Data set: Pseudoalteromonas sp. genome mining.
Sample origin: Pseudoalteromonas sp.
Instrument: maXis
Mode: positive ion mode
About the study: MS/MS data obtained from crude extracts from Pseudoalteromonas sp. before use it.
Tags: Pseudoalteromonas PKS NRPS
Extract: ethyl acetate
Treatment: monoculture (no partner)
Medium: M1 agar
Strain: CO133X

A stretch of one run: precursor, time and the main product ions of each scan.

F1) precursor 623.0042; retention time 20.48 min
MZ=331.9511|INT=17.45
MZ=393.9678|INT=19.14
MZ=413.9799|INT=17.45
MZ=415.9661|INT=18.42
MZ=455.9878|INT=19.71
MZ=475.9893|INT=22.78
MZ=477.9855|INT=40.01
MZ=540.0025|INT=100.00
MZ=541.0059|INT=10.92
MZ=558.0122|INT=32.85

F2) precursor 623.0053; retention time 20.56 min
MZ=331.9498|INT=13.07
MZ=351.9590|INT=11.07
MZ=393.9682|INT=26.62
MZ=413.9749|INT=14.26
MZ=415.9696|INT=14.85
MZ=455.9886|INT=19.66
MZ=475.9911|INT=17.61
MZ=477.9876|INT=36.67
MZ=540.0042|INT=100.00
MZ=558.0157|INT=30.38

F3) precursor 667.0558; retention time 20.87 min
MZ=269.9317|INT=2.74
MZ=359.8508|INT=2.41
MZ=366.8693|INT=4.40
MZ=401.8168|INT=2.26
MZ=416.9789|INT=2.60
MZ=480.9304|INT=4.09
MZ=540.0248|INT=14.05
MZ=541.0261|INT=2.62
MZ=622.0276|INT=100.00
MZ=623.0281|INT=14.66

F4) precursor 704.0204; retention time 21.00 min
MZ=349.0975|INT=6.10
MZ=440.1244|INT=5.92
MZ=491.8660|INT=5.98
MZ=495.8473|INT=6.04
MZ=502.9047|INT=6.29
MZ=521.3878|INT=10.13
MZ=567.7889|INT=6.53
MZ=622.0248|INT=11.90
MZ=644.0079|INT=100.00
MZ=645.0129|INT=10.19
